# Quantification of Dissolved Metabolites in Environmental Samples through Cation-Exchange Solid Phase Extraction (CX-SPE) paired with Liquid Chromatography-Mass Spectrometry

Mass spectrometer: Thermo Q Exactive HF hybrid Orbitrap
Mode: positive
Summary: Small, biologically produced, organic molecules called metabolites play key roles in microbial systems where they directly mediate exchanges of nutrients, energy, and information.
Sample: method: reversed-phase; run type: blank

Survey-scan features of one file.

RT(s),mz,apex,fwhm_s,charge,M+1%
233,191.128,4.8e5,5,1,10
233,236.186,3.2e5,4,-,-
233,153.091,1.2e5,8,-,-
233,155.047,3.7e5,4,-,-
233,101.060,3.1e5,4,-,-
233,127.016,1.3e5,4,-,-
233,131.107,9.3e4,4,-,-
233,109.102,3.3e5,11,-,-
233,155.107,1.5e5,13,-,-
234,142.123,3.7e5,4,-,-
234,217.191,3.2e5,7,-,-
234,233.186,3.2e5,3,1,15
234,228.136,2.0e5,4,-,-
234,210.110,1.6e5,3,-,-
234,124.112,1.5e5,3,-,-
234,194.115,1.7e5,8,-,-
234,167.107,1.6e5,11,-,-
234,204.066,8.7e4,5,-,-
234,125.096,1.1e5,6,-,-
235,316.191,2.3e5,4,1,22
235,222.149,1.5e5,8,-,-
235,232.133,1.2e5,7,-,-
235,228.102,1.2e5,4,-,-
235,290.085,9.0e4,3,-,-
235,99.014,8.2e4,3,-,-
236,206.118,1.1e5,6,-,-
236,323.077,1.9e5,4,1,16
237,158.063,1.4e5,5,-,-
237,280.154,7.7e4,8,-,-
238,248.165,1.1e5,4,-,-
238,182.118,3.7e5,16,-,-
238,292.100,3.3e5,2,1,15
238,260.165,1.4e5,4,-,-
238,200.128,9.3e4,5,-,-
239,314.085,4.9e5,3,1,20
239,185.063,1.0e5,4,-,-
239,237.149,2.5e5,6,1,18
239,147.044,1.3e5,5,-,-
239,234.149,1.8e5,9,1,15
240,207.159,4.0e5,4,1,11
240,252.217,2.4e5,4,-,-
240,224.186,1.5e5,4,-,-
240,225.112,9.4e4,5,-,-
240,229.141,1.5e5,4,-,-
240,102.533,1.4e5,14,-,-
241,149.547,3.8e5,3,-,-
241,138.039,1.2e5,4,-,-
241,139.112,1.2e5,5,-,-
242,304.191,2.1e5,4,1,18
242,169.032,1.6e5,4,-,-
242,188.165,9.7e4,3,-,-
243,174.055,1.0e5,3,-,-
243,163.075,1.9e5,8,-,-
244,230.118,4.0e5,4,1,14
244,161.060,2.7e5,2,1,10
244,320.186,1.9e5,5,1,28
244,188.563,3.2e5,59,-,-
244,183.102,1.4e5,21,-,-
244,195.102,8.4e4,8,-,-
244,133.065,1.1e5,4,-,-
244,349.038,9.0e4,4,-,-
245,548.014,8.8e4,4,-,-
246,164.071,9.4e4,5,-,-
246,217.126,9.0e4,6,-,-
246,148.076,8.5e4,4,-,-
246,216.102,7.8e4,4,-,-
248,323.077,9.4e4,3,-,-
248,314.085,8.8e4,3,-,-
248,242.085,1.7e5,4,-,-
248,257.136,8.1e4,6,-,-
248,194.118,3.1e5,36,-,-
248,313.141,1.4e5,14,-,-
249,278.139,1.4e5,4,-,-
249,481.262,1.6e5,5,1,28
249,261.058,1.0e5,3,-,-
249,504.338,8.1e4,4,-,-
249,223.097,7.7e4,5,-,-
250,207.102,1.5e5,5,-,-
250,220.133,1.3e5,5,-,-
250,178.050,1.0e5,3,-,-
250,167.053,8.4e4,4,-,-
250,300.160,1.7e5,4,1,19
250,264.160,1.3e5,15,-,-
251,316.191,3.8e5,4,1,24
251,188.563,3.3e5,3,-,-
251,204.102,1.3e5,4,-,-
251,433.049,2.0e5,3,-,-
251,196.133,3.4e5,5,1,12
251,238.144,1.3e5,5,-,-
251,225.094,8.4e4,4,-,-
252,233.157,1.7e5,5,-,-
252,215.146,7.8e4,5,-,-
252,231.141,2.3e5,5,-,-
252,264.196,1.6e5,8,-,-
252,250.144,1.0e5,12,-,-
253,184.043,1.1e5,4,-,-
253,490.286,1.7e5,3,1,20
253,150.055,1.6e5,4,-,-
253,306.116,1.1e5,3,-,-
254,210.149,4.7e5,6,1,14
254,197.063,1.1e5,7,-,-
254,177.055,2.4e5,6,-,-
254,252.080,1.7e5,3,-,-
254,151.112,1.1e5,19,-,-
254,231.567,1.0e5,2,-,-
254,382.150,8.9e4,3,-,-
254,294.206,9.2e4,8,-,-
255,153.055,3.5e5,4,-,-
255,248.128,1.0e5,4,-,-
256,171.047,8.7e4,4,-,-
256,169.122,1.0e5,20,-,-
256,188.563,3.0e5,2,-,-
256,280.191,2.4e5,4,-,-
256,193.050,9.7e4,5,-,-
257,314.175,3.5e5,5,-,-
257,276.160,8.1e4,6,-,-
257,266.175,2.8e5,4,1,15
257,185.117,7.7e4,10,-,-
257,155.547,1.4e5,3,-,-
257,107.086,1.2e5,16,-,-
257,232.133,1.1e5,5,-,-
258,135.117,7.7e4,5,-,-
258,316.064,3.6e5,3,1,19
258,188.563,3.2e5,3,-,-
258,211.096,7.8e4,4,-,-
259,204.136,1.2e5,7,-,-
259,200.071,1.9e5,4,1,17
259,217.126,9.5e4,5,-,-
259,151.075,1.0e5,6,-,-
260,151.039,8.8e4,4,-,-
260,155.055,2.0e5,3,-,-
261,144.982,4.0e5,4,-,-
261,146.980,1.7e5,4,-,-
261,130.065,1.3e5,4,-,-
261,193.134,9.3e4,3,-,-
261,188.563,3.4e5,3,2,18
261,170.058,1.0e5,3,-,-
261,169.134,2.0e5,3,-,-
261,124.112,1.7e5,3,-,-
261,170.154,4.7e5,56,-,-
261,155.107,1.4e5,6,-,-
262,409.005,4.6e5,3,1,18
262,219.141,9.8e4,15,-,-
262,205.097,3.7e5,3,1,11
262,207.088,1.7e5,3,-,-
263,206.082,1.1e5,4,-,-
263,150.091,1.1e5,9,-,-
263,167.070,1.9e5,4,-,-
263,238.180,1.1e5,5,-,-
263,260.165,8.7e4,4,-,-
264,269.186,9.6e4,4,-,-
264,300.160,9.1e4,7,-,-
264,188.563,3.3e5,1,-,-
265,169.142,2.9e5,15,-,-
265,210.113,9.6e4,5,-,-
266,190.086,7.7e4,4,-,-
266,192.102,3.5e5,5,1,10
267,288.069,1.9e5,3,-,-
268,177.127,5.2e5,3,1,13
268,159.117,1.2e5,4,-,-
268,163.039,1.0e5,3,-,-
269,313.141,1.6e5,4,-,-
269,200.128,2.1e5,4,1,14
269,193.086,7.9e4,4,-,-
269,110.060,3.0e5,7,-,-
269,165.091,1.7e5,6,-,-
270,188.563,3.5e5,7,-,-
270,125.096,1.2e5,8,-,-
270,250.144,1.2e5,6,-,-
270,232.133,8.0e4,5,-,-
270,179.107,2.3e5,4,-,-
271,280.191,1.9e5,8,1,19
271,520.333,1.4e5,4,-,-
271,242.139,1.4e5,4,-,-
271,308.186,8.4e4,15,-,-
271,144.138,4.9e5,5,1,8
272,177.091,1.4e5,4,-,-
272,266.054,1.1e5,3,-,-
272,177.055,3.6e5,4,-,-
273,231.141,3.4e5,6,1,13
273,154.123,2.3e5,9,-,-
273,109.102,1.7e5,5,-,-
273,314.139,8.9e4,3,-,-
273,146.060,3.6e5,5,-,-
274,302.175,1.1e5,11,-,-
274,135.104,1.5e5,6,-,-
274,213.146,9.5e4,5,-,-
274,236.222,1.4e5,4,-,-
275,314.085,1.8e5,3,-,-
275,534.313,1.1e5,2,-,-
275,174.089,8.4e4,6,-,-
276,182.118,2.6e5,6,-,-
276,272.132,9.1e4,3,-,-
276,230.085,2.6e5,3,-,-
277,188.563,3.8e5,5,-,-
277,216.102,3.6e5,3,1,18
277,208.133,2.3e5,5,-,-
277,275.142,1.6e5,3,-,-
277,340.260,2.2e5,3,1,16
277,223.060,8.5e4,4,-,-
